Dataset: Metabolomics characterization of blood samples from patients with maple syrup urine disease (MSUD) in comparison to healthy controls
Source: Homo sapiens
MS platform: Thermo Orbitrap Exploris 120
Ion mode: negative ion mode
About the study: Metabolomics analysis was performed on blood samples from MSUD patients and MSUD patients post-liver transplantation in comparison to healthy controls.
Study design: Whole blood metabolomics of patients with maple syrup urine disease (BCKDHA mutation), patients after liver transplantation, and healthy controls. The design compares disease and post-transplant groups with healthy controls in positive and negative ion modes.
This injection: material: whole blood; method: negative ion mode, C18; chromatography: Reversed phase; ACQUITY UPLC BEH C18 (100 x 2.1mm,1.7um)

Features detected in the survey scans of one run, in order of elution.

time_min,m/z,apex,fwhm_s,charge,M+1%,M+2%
2.53,91.0190,6.4e5,3,-,-,-
2.53,130.0864,1.7e6,2,-,-,-
2.54,102.9558,1.2e6,5,-,-,-
2.55,89.0250,4.7e5,2,-,-,-
2.56,89.0081,6.2e5,5,-,-,-
2.57,235.9258,5.5e5,63,-,-,-
2.57,221.8513,4.9e5,43,-,-,-
2.57,258.1458,2.9e5,11,-,-,-
2.58,174.9554,1.6e6,67,-,-,-
2.58,207.9307,8.5e5,65,-,-,-
2.58,225.8969,4.2e5,66,-,-,-
2.60,190.9278,5.7e5,67,-,-,-
2.60,223.8484,4.5e5,63,-,-,-
2.61,89.0083,6.3e5,3,-,-,-
2.61,102.9558,1.2e6,3,-,-,-
2.61,89.0262,4.2e5,2,-,-,-
2.63,201.1239,4.8e5,9,1,12,-
2.64,193.9261,3.5e5,64,-,-,-
2.65,116.0707,5.5e5,27,-,-,-
2.65,130.9827,8.3e5,10,-,-,-
2.66,121.0285,4.2e5,34,-,-,-
2.67,96.9685,2.9e6,9,-,-,-
2.69,642.0914,4.5e5,5,-,-,-
2.70,497.5678,3.4e5,4,-,-,-
2.70,630.5773,5.3e5,4,2,48,-
2.70,130.0864,1.8e6,4,-,-,-
2.70,130.9827,8.6e5,7,-,-,-
2.71,187.1082,1.7e6,8,1,9,-
2.71,80.9738,1.2e6,3,-,-,-
2.72,489.5704,3.0e5,4,2,36,-
2.73,642.5864,3.4e5,6,2,59,-
2.74,509.5731,3.9e5,3,2,35,-
2.75,654.0969,4.0e5,4,2,75,-
2.75,662.0946,3.1e5,5,2,49,-
2.75,102.9557,1.2e6,2,-,-,-
2.75,501.5760,3.5e5,3,-,-,-
2.76,316.1511,6.7e5,7,1,22,-
2.77,231.1347,4.0e5,6,-,-,-
2.77,374.1564,3.7e5,6,-,-,-
2.78,579.0800,5.4e5,4,2,48,-
2.78,426.5597,3.3e5,3,2,42,-
2.78,130.0863,2.2e6,2,-,-,-
2.78,438.0730,4.2e5,4,2,32,-
2.78,878.9087,3.4e5,3,2,108,-
2.78,579.5741,3.2e5,3,-,-,-
2.79,80.9738,1.1e6,4,-,-,-
2.79,590.5939,5.0e5,3,2,45,-
2.80,221.0927,2.7e6,5,1,15,-
2.80,357.0888,2.7e6,6,1,13,5
2.80,281.0909,3.2e5,6,-,-,-
2.80,92.9269,1.1e6,3,-,-,-
2.80,602.1079,2.9e5,3,-,-,-
2.81,130.0864,2.4e6,2,-,-,-
2.81,228.1067,3.1e5,6,-,-,-
2.81,276.0618,3.6e5,5,-,-,-
2.81,146.0814,3.5e5,5,-,-,-
2.81,676.2687,3.4e5,4,-,-,-
2.82,96.9685,2.4e6,4,-,-,-
2.82,313.0890,3.6e5,8,-,-,-
2.82,227.1034,2.6e6,7,-,-,-
2.82,254.0799,4.2e5,5,-,-,-
2.82,113.0346,3.2e5,6,-,-,-
2.83,130.0864,2.4e6,7,-,-,-
2.83,267.0961,9.5e5,7,1,16,-
2.83,303.0601,3.6e5,6,-,-,-
2.83,183.1132,3.1e5,7,-,-,-
2.85,344.1824,3.3e5,4,-,-,-
2.85,197.9018,4.7e5,68,-,-,-
2.85,90.9872,6.1e5,1,-,-,-
2.86,80.9738,1.3e6,4,-,-,-
2.86,90.9865,6.7e5,8,-,-,-
2.88,102.9558,1.3e6,8,-,-,-
2.88,259.1299,1.2e6,6,1,11,-
2.88,89.0075,4.8e5,2,-,-,-
2.89,422.1597,3.7e5,8,-,-,-
2.89,273.1092,1.4e6,6,1,14,-
2.89,346.1617,2.8e5,5,-,-,-
2.90,96.9685,2.2e6,1,-,-,-
2.90,80.9738,1.2e6,2,-,-,-
2.91,392.1572,3.6e5,5,-,-,-
2.91,102.9557,1.3e6,1,-,-,-
2.92,221.8421,3.3e5,61,-,-,-
2.92,450.1627,3.1e5,4,1,30,-
2.93,96.9685,2.2e6,5,-,-,-
2.93,92.9269,1.3e6,7,-,-,-
2.94,315.1673,4.6e5,4,1,15,-
2.94,488.6972,3.0e5,3,2,59,-
2.94,302.1355,3.7e5,5,-,-,-
2.95,80.9738,1.2e6,3,-,-,-
2.95,89.0085,4.4e5,1,-,-,-
2.95,89.0395,4.6e5,6,-,-,-
2.96,217.8651,1.0e6,64,-,-,-
2.96,149.0269,1.0e6,6,-,-,-
2.96,359.1569,7.1e5,5,1,16,-
2.97,686.1407,1.8e6,4,1,30,-
2.97,102.9557,1.3e6,4,-,-,-
2.97,117.0547,6.0e5,8,-,-,-
2.97,92.9269,1.3e6,2,-,-,-
2.97,219.8450,5.0e5,63,-,-,-
2.98,173.9255,2.8e5,52,-,-,-
